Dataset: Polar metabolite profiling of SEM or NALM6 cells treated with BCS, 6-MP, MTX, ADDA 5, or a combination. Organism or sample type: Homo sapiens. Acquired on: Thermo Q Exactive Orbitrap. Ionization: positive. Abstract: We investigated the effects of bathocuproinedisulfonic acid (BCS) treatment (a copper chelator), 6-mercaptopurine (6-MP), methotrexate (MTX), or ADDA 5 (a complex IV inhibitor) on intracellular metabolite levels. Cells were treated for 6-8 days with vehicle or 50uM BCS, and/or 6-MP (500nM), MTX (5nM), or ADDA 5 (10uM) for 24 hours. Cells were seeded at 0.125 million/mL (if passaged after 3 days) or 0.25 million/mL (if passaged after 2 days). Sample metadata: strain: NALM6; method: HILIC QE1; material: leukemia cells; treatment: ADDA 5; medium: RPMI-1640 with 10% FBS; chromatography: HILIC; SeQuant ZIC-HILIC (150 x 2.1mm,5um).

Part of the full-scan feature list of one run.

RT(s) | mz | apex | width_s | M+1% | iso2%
500 | 181.990 | 1.8e5 | 35 | - | -
500 | 208.081 | 1.7e5 | 16 | - | -
500 | 289.054 | 1.7e5 | 27 | - | -
500 | 246.060 | 1.7e5 | 29 | - | -
500 | 347.058 | 1.7e5 | 10 | - | -
500 | 255.059 | 1.6e5 | 10 | - | -
500 | 200.055 | 1.6e5 | 19 | - | -
500 | 313.011 | 1.6e5 | 16 | - | -
500 | 208.045 | 1.5e5 | 10 | - | -
500 | 363.103 | 1.5e5 | 21 | - | -
500 | 199.071 | 1.4e5 | 16 | - | -
500 | 393.082 | 1.4e5 | 19 | - | -
500 | 264.084 | 1.3e5 | 8 | - | -
500 | 113.034 | 1.3e5 | 23 | - | -
500 | 380.118 | 1.2e5 | 16 | - | -
500 | 320.097 | 1.2e5 | 18 | - | -
500 | 134.057 | 1.2e5 | 8 | - | -
500 | 344.097 | 1.2e5 | 18 | - | -
500 | 376.087 | 1.1e5 | 27 | - | -
500 | 421.107 | 1.1e5 | 15 | - | -
500 | 390.102 | 1.1e5 | 13 | - | -
500 | 196.081 | 1.0e5 | 15 | - | -
500 | 393.114 | 9.7e4 | 15 | - | -
500 | 360.092 | 9.5e4 | 16 | - | -
500 | 349.087 | 9.0e4 | 10 | - | -
500 | 144.029 | 8.5e4 | 10 | - | -
503 | 224.076 | 4.6e5 | 29 | - | -
503 | 285.069 | 2.5e5 | 15 | - | -
503 | 365.118 | 2.0e5 | 37 | - | -
503 | 130.041 | 1.7e5 | 31 | - | -
503 | 342.103 | 1.2e5 | 18 | - | -
503 | 406.097 | 1.2e5 | 15 | - | -
503 | 347.108 | 9.9e4 | 13 | - | -
503 | 362.157 | 7.3e4 | 8 | - | -
505 | 184.059 | 4.2e5 | 23 | - | -
505 | 148.051 | 4.1e5 | 15 | - | -
505 | 172.060 | 4.0e5 | 21 | - | -
505 | 290.097 | 4.0e5 | 16 | - | -
505 | 87.044 | 1.2e5 | 18 | - | -
505 | 175.071 | 1.2e5 | 8 | - | -
507 | 104.070 | 6.5e5 | 19 | - | -
507 | 130.045 | 4.7e5 | 15 | - | -
507 | 498.109 | 4.4e5 | 8 | - | -
507 | 252.107 | 3.7e5 | 19 | - | -
507 | 249.071 | 3.7e5 | 13 | - | -
507 | 508.110 | 3.1e5 | 10 | - | -
507 | 231.061 | 2.7e5 | 21 | - | -
507 | 148.039 | 2.4e5 | 11 | - | -
507 | 80.049 | 1.6e5 | 42 | - | -
507 | 228.232 | 1.5e5 | 27 | - | -
507 | 300.071 | 1.3e5 | 13 | - | -
507 | 107.060 | 6.2e4 | 10 | - | -
508 | 184.084 | 6.5e5 | 21 | - | -
508 | 184.056 | 4.8e5 | 6 | - | -
508 | 148.048 | 4.6e5 | 8 | - | -
508 | 130.056 | 2.3e5 | 13 | - | -
508 | 126.087 | 9.0e4 | 29 | - | -
508 | 131.085 | 8.0e4 | 13 | - | -
510 | 131.034 | 7.1e5 | 11 | - | -
510 | 184.006 | 6.5e5 | 11 | - | -
510 | 131.047 | 2.6e5 | 15 | - | -
510 | 155.045 | 2.1e5 | 32 | - | -
510 | 86.096 | 2.1e5 | 19 | - | -
510 | 203.114 | 1.6e5 | 15 | - | -
510 | 130.010 | 1.5e5 | 19 | - | -
510 | 135.055 | 7.8e4 | 15 | - | -
511 | 222.029 | 6.5e5 | 15 | - | -
511 | 148.070 | 6.3e5 | 13 | - | -
511 | 198.051 | 5.8e5 | 13 | - | -
511 | 85.028 | 4.9e5 | 11 | - | -
511 | 148.107 | 4.3e5 | 10 | - | -
511 | 391.097 | 4.2e5 | 11 | - | -
511 | 351.033 | 4.0e5 | 6 | - | -
511 | 98.984 | 3.8e5 | 16 | - | -
511 | 148.074 | 3.3e5 | 10 | - | -
511 | 242.126 | 3.2e5 | 16 | - | -
511 | 375.050 | 2.6e5 | 19 | - | -
511 | 194.117 | 2.0e5 | 37 | - | -
511 | 166.026 | 2.0e5 | 19 | - | -
511 | 602.026 | 1.8e5 | 13 | - | -
511 | 427.105 | 1.8e5 | 15 | - | -
511 | 156.042 | 1.7e5 | 11 | - | -
511 | 112.075 | 1.7e5 | 29 | - | -
511 | 421.110 | 1.6e5 | 11 | - | -
511 | 232.093 | 1.4e5 | 18 | - | -
511 | 152.016 | 1.2e5 | 34 | - | -
511 | 211.071 | 1.2e5 | 24 | - | -
511 | 71.073 | 1.2e5 | 8 | - | -
511 | 264.047 | 1.2e5 | 24 | - | -
511 | 158.081 | 1.1e5 | 11 | - | -
511 | 90.091 | 1.0e5 | 43 | - | -
511 | 72.081 | 1.0e5 | 37 | - | -
511 | 381.170 | 9.1e4 | 13 | - | -
511 | 170.081 | 8.9e4 | 35 | - | -
513 | 184.059 | 4.8e5 | 8 | - | -
513 | 184.089 | 4.2e5 | 13 | - | -
513 | 149.082 | 2.0e5 | 55 | - | -
513 | 278.122 | 1.3e5 | 15 | - | -
513 | 82.052 | 1.0e5 | 21 | - | -
513 | 124.073 | 1.0e5 | 8 | - | -
513 | 91.723 | 9.8e4 | 61 | - | -
515 | 72.068 | 6.0e5 | 6 | - | -
515 | 124.094 | 4.0e5 | 21 | - | -
516 | 118.061 | 6.6e5 | 13 | - | -
516 | 110.057 | 4.8e5 | 13 | - | -
516 | 184.141 | 4.4e5 | 16 | - | -
516 | 338.118 | 3.6e5 | 13 | - | -
516 | 238.044 | 3.5e5 | 15 | - | -
516 | 184.007 | 3.1e5 | 18 | - | -
516 | 399.129 | 3.0e5 | 11 | - | -
516 | 148.013 | 2.0e5 | 6 | - | -
516 | 461.206 | 1.8e5 | 21 | - | -
516 | 115.123 | 1.2e5 | 37 | - | -
516 | 270.060 | 1.1e5 | 18 | - | -
516 | 154.061 | 1.1e5 | 31 | - | -
516 | 361.124 | 1.0e5 | 34 | - | -
516 | 178.159 | 9.0e4 | 26 | - | -
518 | 124.083 | 5.8e5 | 10 | - | -
518 | 263.049 | 1.1e5 | 16 | - | -
518 | 195.135 | 1.0e5 | 40 | - | -
518 | 165.066 | 9.2e4 | 35 | - | -
520 | 113.107 | 4.6e5 | 39 | - | -
520 | 345.105 | 2.4e5 | 11 | - | -
520 | 143.056 | 2.4e5 | 18 | - | -
520 | 205.191 | 2.1e5 | 19 | - | -
520 | 386.162 | 1.7e5 | 27 | - | -
520 | 127.039 | 1.6e5 | 19 | - | -
520 | 240.107 | 1.4e5 | 16 | - | -
520 | 95.060 | 1.1e5 | 32 | - | -
520 | 150.127 | 1.1e5 | 21 | - | -
520 | 210.196 | 1.1e5 | 39 | - | -
520 | 97.039 | 8.3e4 | 18 | - | -
520 | 445.177 | 8.1e4 | 21 | - | -
520 | 412.389 | 7.6e4 | 11 | - | -
521 | 120.102 | 5.1e5 | 21 | - | -
521 | 280.102 | 4.4e5 | 18 | - | -
521 | 298.096 | 4.3e5 | 23 | - | -
521 | 145.049 | 3.2e5 | 16 | - | -
521 | 115.039 | 2.7e5 | 21 | - | -
521 | 244.081 | 2.3e5 | 13 | - | -
521 | 237.108 | 2.1e5 | 6 | - | -
521 | 102.091 | 1.8e5 | 42 | - | -
521 | 174.076 | 1.6e5 | 29 | - | -
521 | 690.133 | 1.5e5 | 13 | - | -
521 | 163.073 | 1.2e5 | 19 | - | -
521 | 138.091 | 1.2e5 | 58 | - | -
521 | 338.157 | 1.1e5 | 37 | - | -
521 | 92.046 | 1.0e5 | 16 | - | -
521 | 164.067 | 9.3e4 | 27 | - | -
521 | 323.108 | 8.9e4 | 13 | - | -
521 | 290.240 | 8.5e4 | 40 | - | -
523 | 172.141 | 1.4e5 | 24 | - | -
523 | 203.102 | 1.1e5 | 32 | - | -
523 | 99.068 | 1.1e5 | 13 | - | -
523 | 97.028 | 8.9e4 | 34 | - | -
523 | 200.184 | 8.9e4 | 45 | - | -
523 | 234.149 | 8.3e4 | 14 | - | -
524 | 195.122 | 2.1e5 | 48 | - | -
526 | 311.094 | 1.8e5 | 13 | - | -
526 | 488.066 | 1.4e5 | 14 | - | -
526 | 166.097 | 9.7e4 | 31 | - | -
526 | 226.070 | 7.6e4 | 32 | - | -
528 | 100.112 | 5.7e5 | 42 | - | -
528 | 139.055 | 5.6e5 | 13 | - | -
528 | 400.147 | 5.1e5 | 16 | - | -
528 | 560.078 | 4.6e5 | 14 | - | -
528 | 415.080 | 4.3e5 | 13 | - | -
528 | 88.039 | 4.3e5 | 18 | - | -
528 | 518.256 | 4.2e5 | 24 | 36 | -
528 | 165.087 | 4.1e5 | 11 | - | -
528 | 126.055 | 3.9e5 | 27 | - | -
528 | 377.166 | 3.8e5 | 37 | 30 | -
528 | 530.054 | 3.6e5 | 13 | - | -
528 | 262.092 | 3.5e5 | 21 | - | -
528 | 435.219 | 3.2e5 | 19 | 30 | -
528 | 116.034 | 3.1e5 | 16 | - | -
528 | 691.138 | 2.8e5 | 13 | - | -
528 | 312.114 | 2.7e5 | 34 | - | -
528 | 543.025 | 2.7e5 | 6 | - | -
528 | 309.079 | 2.6e5 | 11 | - | -
528 | 164.080 | 2.6e5 | 23 | - | -
528 | 431.074 | 2.3e5 | 13 | - | -
528 | 234.097 | 2.3e5 | 26 | - | -
528 | 376.026 | 2.2e5 | 13 | - | -
528 | 272.999 | 2.1e5 | 8 | - | -
528 | 139.988 | 2.1e5 | 11 | - | -
528 | 981.140 | 2.1e5 | 10 | - | -
528 | 461.358 | 1.8e5 | 19 | - | -
528 | 328.109 | 1.7e5 | 29 | - | -
528 | 584.144 | 1.6e5 | 16 | - | -
528 | 292.113 | 1.6e5 | 11 | - | -
528 | 152.034 | 1.6e5 | 85 | - | -
528 | 328.123 | 1.5e5 | 26 | - | -
528 | 140.010 | 1.5e5 | 31 | - | -
528 | 167.154 | 1.5e5 | 32 | - | -
528 | 251.185 | 1.5e5 | 34 | - | -
528 | 553.999 | 1.4e5 | 23 | - | -
528 | 352.320 | 1.3e5 | 37 | - | -
528 | 124.039 | 1.3e5 | 44 | - | -
528 | 74.024 | 1.2e5 | 14 | - | -
528 | 491.089 | 1.2e5 | 10 | - | -
528 | 356.075 | 1.2e5 | 13 | - | -
528 | 228.027 | 1.1e5 | 18 | - | -
528 | 401.139 | 1.1e5 | 11 | - | -
528 | 202.180 | 1.1e5 | 32 | - | -
528 | 196.006 | 1.0e5 | 84 | - | -
528 | 182.165 | 1.0e5 | 23 | - | -
528 | 147.055 | 1.0e5 | 66 | - | -
528 | 312.126 | 1.0e5 | 31 | - | -
528 | 186.095 | 9.0e4 | 40 | - | -
528 | 176.103 | 7.6e4 | 11 | - | -
528 | 188.127 | 7.5e4 | 23 | - | -
528 | 421.335 | 7.4e4 | 11 | - | -
529 | 479.076 | 2.9e5 | 14 | 31 | -
529 | 370.167 | 2.1e5 | 23 | - | -
529 | 304.102 | 1.9e5 | 19 | - | -
529 | 184.180 | 1.8e5 | 42 | - | -
529 | 247.087 | 1.6e5 | 19 | - | -
529 | 197.064 | 1.4e5 | 19 | - | -
529 | 430.037 | 1.2e5 | 13 | - | -
529 | 525.279 | 1.2e5 | 18 | - | -
529 | 442.037 | 1.1e5 | 10 | - | -
529 | 176.139 | 1.1e5 | 14 | - | -
529 | 361.124 | 1.0e5 | 10 | - | -
529 | 660.147 | 9.4e4 | 13 | - | -
529 | 229.199 | 9.3e4 | 13 | - | -
531 | 420.319 | 6.5e4 | 26 | - | -
532 | 180.065 | 5.9e5 | 18 | - | -
532 | 261.071 | 4.7e5 | 11 | - | -
532 | 198.076 | 3.6e5 | 39 | - | -
532 | 475.094 | 3.0e5 | 13 | - | -
532 | 397.069 | 2.7e5 | 14 | - | -
532 | 616.171 | 2.4e5 | 14 | - | -
532 | 124.051 | 2.2e5 | 11 | - | -
532 | 187.023 | 1.7e5 | 16 | - | -
532 | 336.140 | 1.5e5 | 11 | - | -
532 | 307.078 | 1.4e5 | 11 | - | -
532 | 315.080 | 1.3e5 | 11 | - | -
532 | 139.074 | 1.2e5 | 23 | - | -
532 | 356.167 | 1.1e5 | 48 | - | -
532 | 282.132 | 7.9e4 | 19 | - | -
532 | 246.060 | 7.4e4 | 23 | - | -
532 | 156.990 | 7.2e4 | 10 | - | -
534 | 173.021 | 5.2e5 | 11 | - | -
534 | 437.092 | 4.5e5 | 13 | - | -
534 | 329.061 | 3.9e5 | 11 | - | -
534 | 499.062 | 3.4e5 | 13 | - | -
534 | 454.119 | 3.3e5 | 11 | - | -
534 | 279.082 | 3.0e5 | 18 | - | -
534 | 438.221 | 2.9e5 | 21 | - | -
534 | 721.506 | 2.6e5 | 21 | - | -
534 | 398.082 | 2.4e5 | 8 | - | -
534 | 413.064 | 2.1e5 | 13 | - | -
534 | 444.379 | 2.1e5 | 21 | 34 | -
534 | 433.091 | 2.1e5 | 14 | - | -
534 | 239.148 | 1.6e5 | 24 | - | -
534 | 602.155 | 1.6e5 | 13 | - | -
534 | 294.115 | 1.5e5 | 34 | - | -
534 | 172.133 | 1.4e5 | 27 | - | -
534 | 184.086 | 1.4e5 | 10 | - | -
534 | 411.124 | 1.4e5 | 10 | - | -
534 | 128.070 | 1.2e5 | 37 | - | -
534 | 289.102 | 1.2e5 | 71 | - | -
534 | 230.027 | 1.2e5 | 11 | - | -
534 | 219.056 | 1.2e5 | 16 | - | -
534 | 548.228 | 1.2e5 | 26 | - | -
534 | 143.034 | 9.6e4 | 10 | - | -
534 | 277.055 | 9.4e4 | 15 | - | -
534 | 312.092 | 9.1e4 | 23 | - | -
534 | 133.079 | 8.2e4 | 32 | - | -
534 | 193.008 | 8.0e4 | 10 | - | -
534 | 122.071 | 7.2e4 | 21 | - | -
536 | 410.374 | 1.1e5 | 23 | - | -
536 | 403.118 | 6.5e4 | 8 | - | -
539 | 124.049 | 3.5e5 | 21 | - | -
539 | 124.074 | 1.6e5 | 42 | - | -
539 | 100.082 | 1.3e5 | 23 | - | -
539 | 321.045 | 1.1e5 | 10 | - | -
539 | 350.015 | 9.1e4 | 8 | - | -
539 | 84.064 | 5.0e4 | 10 | - | -
540 | 202.108 | 7.8e4 | 18 | - | -
540 | 380.099 | 7.2e4 | 13 | - | -
542 | 237.163 | 7.9e4 | 15 | - | -
542 | 101.066 | 6.9e4 | 21 | - | -
544 | 321.054 | 1.2e5 | 23 | - | -
544 | 396.162 | 5.2e4 | 13 | - | -
545 | 302.086 | 6.4e5 | 15 | - | -
545 | 320.108 | 6.0e5 | 15 | - | -
545 | 245.113 | 5.8e5 | 21 | - | -
545 | 315.058 | 2.8e5 | 11 | - | -
545 | 212.043 | 1.2e5 | 10 | - | -
545 | 365.026 | 7.8e4 | 13 | - | -
547 | 166.061 | 2.9e5 | 13 | - | -
547 | 166.013 | 1.7e5 | 23 | - | -
547 | 450.018 | 1.1e5 | 13 | - | -
547 | 228.061 | 9.9e4 | 8 | - | -
547 | 150.027 | 6.5e4 | 16 | - | -
548 | 773.151 | 1.7e5 | 10 | - | -
548 | 422.035 | 1.1e5 | 10 | - | -
548 | 182.165 | 1.0e5 | 13 | - | -
548 | 348.092 | 6.5e4 | 18 | - | -
548 | 170.117 | 5.9e4 | 15 | - | -
550 | 310.112 | 5.3e5 | 19 | - | -
550 | 124.096 | 3.3e5 | 15 | - | -
550 | 72.044 | 1.3e5 | 23 | - | -
550 | 223.092 | 1.1e5 | 47 | - | -
550 | 150.055 | 1.1e5 | 50 | - | -
550 | 260.053 | 9.8e4 | 13 | - | -
550 | 131.085 | 8.6e4 | 8 | - | -
550 | 652.052 | 8.4e4 | 11 | - | -
550 | 160.097 | 6.5e4 | 13 | - | -
552 | 138.055 | 6.8e5 | 19 | - | -
552 | 124.080 | 5.1e5 | 10 | - | -
552 | 124.094 | 3.6e5 | 11 | - | -
552 | 124.123 | 3.5e5 | 6 | - | -
552 | 124.078 | 3.3e5 | 8 | - | -
552 | 405.009 | 2.0e5 | 16 | - | -
552 | 166.082 | 1.8e5 | 14 | - | -
552 | 166.057 | 1.5e5 | 14 | - | -
552 | 215.102 | 1.3e5 | 60 | - | -
552 | 429.039 | 1.3e5 | 18 | - | -
552 | 217.090 | 1.1e5 | 19 | - | -
552 | 184.056 | 1.1e5 | 8 | - | -
552 | 99.068 | 8.4e4 | 23 | - | -
552 | 135.101 | 7.4e4 | 18 | - | -
553 | 384.094 | 1.3e5 | 26 | - | -
553 | 86.096 | 6.6e4 | 19 | - | -
555 | 149.057 | 7.1e4 | 26 | - | -
557 | 167.068 | 4.0e5 | 19 | - | -
557 | 462.054 | 3.5e5 | 10 | - | -
557 | 255.064 | 3.3e5 | 11 | - | -
557 | 166.080 | 2.7e5 | 19 | - | -
557 | 166.129 | 1.7e5 | 18 | - | -
557 | 170.044 | 1.4e5 | 26 | - | -
557 | 360.113 | 1.4e5 | 15 | - | -
557 | 282.081 | 1.0e5 | 36 | - | -
557 | 381.171 | 9.5e4 | 36 | - | -
557 | 174.128 | 8.3e4 | 47 | - | -
558 | 428.083 | 6.7e5 | 15 | 12 | -
558 | 266.087 | 6.2e5 | 16 | - | -
558 | 354.102 | 6.0e5 | 21 | - | -
558 | 221.076 | 5.4e5 | 26 | - | -
558 | 446.094 | 5.3e5 | 13 | - | -
558 | 324.092 | 5.1e5 | 8 | - | -
558 | 166.077 | 5.1e5 | 19 | - | -
558 | 146.044 | 5.1e5 | 18 | - | -
558 | 351.103 | 5.0e5 | 11 | - | -
558 | 258.060 | 4.9e5 | 15 | - | -
558 | 236.076 | 4.9e5 | 21 | - | -
558 | 265.103 | 4.9e5 | 37 | - | -
558 | 242.065 | 4.8e5 | 24 | - | -
558 | 264.071 | 4.6e5 | 15 | - | -
558 | 234.060 | 4.5e5 | 13 | - | -
558 | 177.087 | 4.0e5 | 13 | - | -
558 | 235.092 | 4.0e5 | 13 | - | -
558 | 218.066 | 3.8e5 | 19 | - | -
558 | 184.082 | 3.7e5 | 16 | - | -
558 | 630.070 | 3.7e5 | 18 | - | -
558 | 308.097 | 3.7e5 | 19 | - | -
558 | 305.097 | 3.7e5 | 13 | - | -
558 | 160.060 | 3.6e5 | 29 | - | -
558 | 238.092 | 3.6e5 | 28 | - | -
558 | 190.071 | 3.5e5 | 34 | - | -
558 | 391.134 | 3.5e5 | 23 | - | -
558 | 185.055 | 3.4e5 | 13 | - | -
558 | 358.097 | 3.2e5 | 11 | - | -
558 | 156.029 | 3.2e5 | 18 | - | -
558 | 114.055 | 3.1e5 | 77 | - | -
558 | 352.087 | 3.1e5 | 8 | - | -
558 | 113.023 | 3.0e5 | 13 | - | -
558 | 365.119 | 3.0e5 | 6 | - | -
558 | 420.098 | 2.9e5 | 8 | - | -
558 | 224.076 | 2.9e5 | 16 | - | -
558 | 132.065 | 2.8e5 | 24 | - | -
558 | 532.114 | 2.6e5 | 13 | - | -
558 | 224.055 | 2.5e5 | 18 | - | -
558 | 385.061 | 2.5e5 | 13 | - | -
558 | 252.071 | 2.5e5 | 11 | - | -
558 | 254.087 | 2.5e5 | 15 | - | -
558 | 305.050 | 2.5e5 | 13 | - | -
558 | 178.050 | 2.3e5 | 49 | - | -
558 | 334.076 | 2.3e5 | 16 | - | -
558 | 273.071 | 2.3e5 | 24 | - | -
558 | 292.102 | 2.2e5 | 18 | - | -
558 | 415.119 | 2.2e5 | 10 | - | -
558 | 216.050 | 2.2e5 | 18 | - | -
558 | 181.060 | 2.2e5 | 26 | - | -
558 | 365.069 | 2.2e5 | 13 | - | -
558 | 444.043 | 2.1e5 | 6 | - | -
558 | 347.108 | 2.1e5 | 6 | - | -
558 | 225.039 | 2.1e5 | 21 | - | -
558 | 309.092 | 2.1e5 | 18 | - | -
558 | 348.070 | 2.0e5 | 6 | - | -
558 | 168.065 | 2.0e5 | 44 | - | -
558 | 146.980 | 2.0e5 | 8 | - | -
558 | 256.094 | 1.9e5 | 29 | - | -
558 | 337.031 | 1.9e5 | 15 | - | -
558 | 304.048 | 1.9e5 | 13 | - | -
558 | 187.071 | 1.9e5 | 23 | - | -
558 | 410.073 | 1.8e5 | 18 | - | -
